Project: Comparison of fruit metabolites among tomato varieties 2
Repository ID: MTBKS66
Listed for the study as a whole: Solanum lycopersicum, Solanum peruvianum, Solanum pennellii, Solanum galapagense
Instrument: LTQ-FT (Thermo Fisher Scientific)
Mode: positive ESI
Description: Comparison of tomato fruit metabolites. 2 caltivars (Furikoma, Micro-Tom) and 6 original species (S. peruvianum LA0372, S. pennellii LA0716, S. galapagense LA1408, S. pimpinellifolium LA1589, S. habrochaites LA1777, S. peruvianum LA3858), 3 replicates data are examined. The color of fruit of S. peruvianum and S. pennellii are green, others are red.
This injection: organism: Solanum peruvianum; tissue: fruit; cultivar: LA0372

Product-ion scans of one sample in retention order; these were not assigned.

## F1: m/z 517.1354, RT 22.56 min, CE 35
162.9633	5
337.1002	2
351.1422	3
355.0848	5
410.3397	3
445.2732	3
481.2405	8
482.2086	2
495.3402	4
498.0140	4
499.1191	100
507.7854	2

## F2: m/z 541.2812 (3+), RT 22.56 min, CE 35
491.3129	9
497.8846	4
509.7668	9
525.6517	5
679.8173	4
736.5043	100
737.4516	2

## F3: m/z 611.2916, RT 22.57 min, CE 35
175.1619	4
195.0630	17
196.1498	12
197.0993	3
224.1940	2
236.1727	6
237.1738	8
337.1103	3
365.2783	4
366.3616	9
367.2156	11
368.2915	4
369.2798	7
370.1475	7
395.2510	3
397.1851	37
398.2500	70
399.2678	89
411.0381	3
435.3443	3
436.3857	6
437.3146	8
438.2122	14
448.2601	19
449.3599	67
450.2628	100
451.0788	3
453.4035	3
493.4025	2
509.4346	2
523.3693	4
553.3170	4
575.3768	2
579.2040	42
593.3135	27
594.2956	7

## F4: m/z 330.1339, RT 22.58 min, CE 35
177.1176	3
284.2006	3
286.1538	6
312.1541	100
321.1951	8

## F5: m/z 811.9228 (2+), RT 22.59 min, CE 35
308.2803	2
457.2062	2
666.1602	10
666.8054	12
667.4510	5
672.1384	3
679.9780	16
680.6957	61
681.3893	12
682.3409	2
722.8940	10
723.5895	15
728.4562	8
736.8823	76
737.5566	100
738.4210	3
780.2233	2
788.9940	30
793.8448	9
794.5252	11
802.6166	5
995.3858	4
996.3049	2
1065.4629	3
1066.4629	8
1067.5247	6
1164.5076	6
1165.5640	17
1166.5613	17
1167.4938	5
1221.4705	3
1222.5586	5
1223.4723	9
1224.5740	2

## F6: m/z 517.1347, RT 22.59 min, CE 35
163.0950	3
337.1604	2
456.3496	3
499.1913	100

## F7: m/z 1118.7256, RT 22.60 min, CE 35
446.3918	18
469.2847	51
539.1670	27
578.4423	100
685.1152	58
686.3749	30
746.1791	30
809.4547	64
957.0386	29
1038.4949	82
1086.0587	18
1100.2649	34

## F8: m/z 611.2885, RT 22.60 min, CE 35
174.1756	5
195.0463	14
196.1616	10
197.1118	6
236.1504	7
237.1753	6
338.3698	3
365.2974	8
366.2812	11
367.2518	16
368.1900	7
369.2520	11
370.2461	13
381.1162	2
393.3116	3
395.2408	2
397.2719	38
398.2677	76
399.2466	100
414.4610	3
415.3193	4
435.2855	3
436.3083	8
437.2198	12
438.2341	14
448.3873	26
449.3427	78
450.3337	100
453.3314	2
479.2734	3
509.3447	5
523.2700	6
553.3721	4
579.2984	56
593.3489	33
594.4063	5

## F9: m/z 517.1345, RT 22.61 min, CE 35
163.1477	6
337.2018	3
354.8530	3
456.4031	6
457.4116	3
499.0521	100

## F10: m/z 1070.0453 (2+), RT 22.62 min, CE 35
398.4774	7
416.5133	46
417.5399	8
560.5435	8
578.4124	100
579.5356	13
583.3507	6
613.5381	9
730.3197	9
740.5942	15
750.3009	7
760.2316	7
811.4320	43
812.0634	14
841.3363	35
842.0142	21
872.5599	65
922.6062	22
972.3633	8
988.6133	42
1003.5863	31
1039.6614	48
1044.4557	11
1104.5730	9
1266.3231	52
1267.5098	13
1398.1901	20
1428.4146	11
1500.7372	8
1501.6783	6
1560.4631	77
1561.4790	13
1590.4276	8
1662.4867	7
1722.4618	36
1723.6173	7

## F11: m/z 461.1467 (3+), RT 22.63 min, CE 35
162.9353	29
181.2188	11
189.1666	3
216.8829	3
226.2285	2
263.2274	3
281.4557	2
285.2476	3
290.4193	3
309.2340	2
315.0649	9
316.4832	8
324.7567	27
325.4446	3
330.2807	2
331.2959	5
341.0531	3
370.9718	8
375.2333	3
377.1936	5
379.0956	3
385.1918	5
387.3467	3
390.5640	3
397.3583	3
398.6714	3
407.4560	2
417.1514	5
425.2711	19
429.3103	3
440.1895	2
442.7264	4
443.3272	100
444.2593	3
446.1695	10
452.3991	10

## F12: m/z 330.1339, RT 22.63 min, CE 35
99.1128	2
137.8807	3
155.9848	3
175.0432	2
177.1319	3
187.1691	3
232.1058	3
248.2097	9
249.1443	8
253.0949	3
265.9843	7
271.1014	2
284.0833	22
286.0694	12
287.1371	4
288.9166	8
294.1552	3
299.2336	3
300.1113	5
302.0461	8
302.6779	4
312.1835	100
315.2248	5
321.1306	14

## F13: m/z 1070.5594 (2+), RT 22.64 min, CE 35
416.4352	45
417.4604	23
502.6493	8
578.4581	86
579.5325	32
583.7235	15
740.4185	9
741.4460	11
760.9337	16
811.7227	92
812.5870	13
841.9299	100
872.5295	35
873.5558	24
874.8821	8
892.8940	8
922.9871	26
959.0343	9
973.8835	11
989.0646	70
1003.8958	63
1004.8535	13
1039.9031	28
1040.5383	8
1165.7244	11
1206.4712	9
1266.5692	32
1267.4792	33
1429.4576	10
1501.4550	10
1560.4752	22
1561.5035	41
1562.5510	8
1682.9457	11
1722.4152	17
1723.5258	28

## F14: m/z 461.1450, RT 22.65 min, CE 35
163.1211	21
165.1923	3
181.1551	19
196.8061	3
241.1092	2
285.1391	5
289.0992	2
293.3483	2
325.0567	33
331.9519	3
339.3488	5
373.3485	2
397.3928	5
407.2540	11
413.0228	3
415.0429	5
416.1630	2
425.2636	18
434.0611	12
437.4825	3
441.2683	4
443.2159	100
449.4566	11
451.5316	10
452.3245	3

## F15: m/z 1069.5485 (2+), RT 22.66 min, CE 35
416.4060	44
417.4581	10
502.4539	11
578.4330	47
579.5440	15
583.3254	18
583.9449	11
613.7517	15
730.3055	9
740.5146	9
760.4332	11
811.4050	76
812.0458	51
841.5930	100
872.5416	14
873.5575	7
892.4927	15
893.1473	8
922.7733	39
973.6204	13
988.3973	27
989.0203	24
1003.7144	57
1039.3655	26
1040.0822	28
1206.4856	13
1207.5457	7
1225.7600	8
1266.4196	18
1500.3060	8
1560.3330	20
1561.6345	10
1681.7357	13
1682.8527	20
1722.6311	19
1723.5765	8

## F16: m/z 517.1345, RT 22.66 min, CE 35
163.0255	4
325.1743	2
337.0232	2
354.8895	4
442.1390	4
456.3763	22
457.4214	9
499.1230	100

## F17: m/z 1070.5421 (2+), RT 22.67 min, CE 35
398.4122	7
416.4443	39
417.5413	19
502.6880	10
578.4478	46
579.4808	16
583.7231	20
614.0551	10
664.8231	7
730.7596	10
760.9966	15
811.8370	100
812.5721	15
841.4015	15
842.0591	94
872.4591	9
873.5526	8
874.9822	9
892.8053	10
923.0319	32
959.0543	16
974.0468	12
988.9259	59
989.5906	8
1003.8083	51
1004.5726	16
1040.1847	44
1206.5758	9
1266.4727	9
1267.4244	10
1560.5074	7
1561.5386	23
1682.0833	8
1682.9000	21
1722.6127	8
1723.5526	17

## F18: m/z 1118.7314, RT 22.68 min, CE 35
631.1455	7
779.5504	25
798.4555	16
1031.6008	6
1068.4034	6
1082.5715	29
1086.1228	31
1102.7841	100

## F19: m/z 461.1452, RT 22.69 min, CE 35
145.0507	8
153.0678	3
163.1480	73
180.9822	12
197.1567	4
201.1985	5
213.1123	7
221.1201	4
253.2028	4
259.2129	4
264.9933	6
272.2495	6
277.2050	8
290.1868	3
295.3126	5
297.2825	4
303.3787	10
307.0472	5
319.3785	7
324.3106	21
325.1159	33
351.4151	4
356.3433	4
373.2340	4
384.9699	3
388.9966	5
389.6855	4
394.7248	5
396.2922	4
399.3951	6
406.9536	3
415.1688	7
425.3920	23
429.9274	7
441.0550	3
443.2132	100

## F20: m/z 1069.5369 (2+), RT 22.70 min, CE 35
398.5071	9
416.3602	69
417.4587	17
578.4006	82
579.3679	14
583.7422	22
613.3855	9
664.6487	12
730.3906	13
760.5211	20
811.7196	100
841.6732	85
892.7206	19
922.3506	13
923.0327	14
958.7374	27
973.7950	10
988.6638	53
1003.7295	44
1039.9015	75
1044.2523	14
1045.4817	7
1206.4362	13
1225.6782	7
1266.4302	14
1267.5834	9
1500.4417	15
1501.4688	15
1560.4238	30
1561.4893	16
1662.4547	9
1663.6033	10
1681.7483	17
1682.6830	14
1722.5656	20
1723.4939	23

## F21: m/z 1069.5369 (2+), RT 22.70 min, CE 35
398.4445	8
416.4261	58
560.3939	8
578.4498	100
583.4972	13
613.3765	6
664.4622	6
730.3693	6
760.4653	7
811.4180	56
841.4268	48
872.2952	5
874.4777	6
882.3729	5
892.4531	13
912.4617	5
922.5032	18
958.5131	18
973.3915	8
988.5000	57
1003.5349	36
1039.3848	69
1044.4590	14
1104.5460	5
1165.7275	10
1206.4186	15
1225.6428	5
1266.4558	9
1428.4232	6
1500.5865	24
1519.7665	8
1560.5491	34
1662.6617	11
1681.4777	14
1682.1302	5
1722.4752	30

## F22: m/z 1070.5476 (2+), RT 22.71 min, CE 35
416.3287	74
417.4902	33
578.4418	89
579.5480	48
583.7504	19
664.8525	9
730.7501	15
745.9091	10
761.0109	12
811.4590	16
812.0626	77
841.8912	55
842.5756	12
892.8767	12
922.6090	21
923.2865	26
959.0570	30
974.1799	13
989.0586	70
1004.0278	51
1040.1102	100
1044.3464	10
1045.5082	9
1206.4490	12
1207.4871	12
1500.4564	15
1501.5411	29
1560.5507	19
1561.4594	36
1562.3893	13
1662.5055	10
1663.5458	11
1682.6952	19
1722.5416	13
1723.6119	26
1724.7159	16

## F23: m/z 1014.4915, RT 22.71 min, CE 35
378.3475	50
396.3185	100
540.3605	3
558.4098	41
690.4430	3
720.3617	4
852.5227	10
882.4320	71

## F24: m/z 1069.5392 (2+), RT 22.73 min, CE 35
398.4160	6
416.3805	63
417.3837	15
560.4835	9
578.4194	100
579.4956	30
583.7534	10
731.0898	9
750.5093	7
811.6729	55
841.6853	33
882.4191	12
893.0542	6
922.6183	21
958.7571	24
973.5850	9
988.6765	51
1003.3755	8
1004.0466	17
1039.2795	20
1039.9332	66
1044.4540	9
1105.3718	6
1165.7678	7
1206.3519	7
1207.5339	6
1398.2965	6
1500.4994	20
1501.4916	24
1560.5608	39
1561.5342	22
1662.3920	11
1663.4791	9
1681.8046	8
1722.3771	17
1723.4030	27

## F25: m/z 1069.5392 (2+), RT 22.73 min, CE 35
398.5096	6
416.5210	57
560.4464	8
578.4285	100
583.4369	11
730.4561	14
740.6027	4
750.4218	4
760.3400	8
811.5286	32
841.5077	17
874.5875	6
882.3494	7
892.5303	13
912.5709	4
922.6156	12
958.5232	25
973.4393	4
988.4362	33
1003.4385	22
1039.4725	57
1040.1650	4
1044.3297	11
1104.4802	7
1206.3385	10
1266.4165	8
1368.5536	5
1398.4227	3
1428.4362	10
1500.4493	32
1559.9855	6
1560.6342	27
1590.5059	4
1662.5736	14
1681.6927	7
1722.5100	40

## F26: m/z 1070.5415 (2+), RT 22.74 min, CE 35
398.4409	9
416.3909	65
417.4225	20
560.4639	7
578.4465	92
579.5360	47
811.8531	23
841.7946	38
842.5002	8
922.8484	24
923.5172	7
958.8535	19
959.5332	8
973.8966	12
988.9121	41
989.5911	23
1003.9318	30
1004.6489	7
1040.1084	100
1044.4431	7
1045.4861	11
1105.4724	8
1399.6218	7
1429.4802	7
1500.4144	12
1501.4835	25
1502.6073	11
1560.4833	22
1561.4548	39
1562.5505	7
1662.6149	8
1663.6071	11
1682.7682	9
1722.4948	9
1723.4802	32
1724.3890	12

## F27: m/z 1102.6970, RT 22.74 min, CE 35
339.0672	9
340.1733	4
372.3453	3
392.3074	4
485.3253	20
486.1774	26
487.2034	9
504.2719	5
505.3867	7
514.2958	5
536.3373	3
598.3357	6
599.2748	3
607.2773	5
608.2330	5
633.1483	3
647.2070	19
648.2141	31
665.2788	71
666.2527	100
686.4955	3
746.3756	4
779.5323	4
835.3982	4
857.8220	3
860.4254	4
874.3392	8
875.5935	4
892.4779	20
893.5400	7
971.3152	12
989.4814	8
1043.6870	5
1044.4875	30
1074.4515	4
1084.4932	48

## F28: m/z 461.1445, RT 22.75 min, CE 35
163.0188	20
165.0439	6
176.1371	6
181.0619	8
191.0560	7
193.0184	6
218.9786	13
253.2495	6
257.1863	9
275.3102	3
281.0993	6
284.3509	14
285.3381	9
295.2505	12
299.0713	5
304.2297	8
317.2253	5
323.0118	11
324.9430	34
329.0464	11
351.1884	14
353.0413	3
368.3670	3
370.9044	14
389.0433	6
393.2336	13
407.2485	17
415.3863	5
416.2152	5
417.1864	24
424.9334	36
433.2393	20
438.4434	9
443.2104	100
444.2186	3
452.4196	45

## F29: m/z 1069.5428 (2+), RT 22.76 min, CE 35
398.3810	9
416.4283	54
417.3857	12
560.5347	8
578.4131	100
579.4191	27
730.6906	9
745.6084	4
760.4793	6
811.6731	20
841.6807	19
882.4043	7
883.4072	4
892.8259	14
922.4729	9
923.1040	7
958.7377	16
988.6652	42
1003.7021	29
1039.7515	69
1044.3494	16
1045.3689	6
1104.2479	6
1206.4088	9
1266.4711	5
1267.3649	5
1428.4305	5
1500.4584	30
1501.4652	17
1560.4260	28
1561.0377	5
1561.6772	27
1662.5613	12
1663.5931	8
1722.6287	22
1723.5475	16

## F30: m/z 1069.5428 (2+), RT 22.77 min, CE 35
398.3642	9
416.3167	49
560.5265	8
578.4271	100
583.4056	5
664.4600	3
730.3628	4
745.3315	3
760.5193	5
811.4801	15
841.3611	12
882.5541	9
892.5441	8
907.5198	4
912.3196	3
922.4110	9
942.3444	5
958.4209	16
973.3356	7
988.4686	26
1003.3816	20
1039.4395	63
1044.4974	13
1104.2283	7
1206.4003	13
1266.4803	6
1338.2845	3
1368.4474	8
1428.5139	5
1500.4620	29
1559.9711	5
1560.6093	41
1590.5594	6
1662.4796	14
1681.6390	8
1722.5140	36
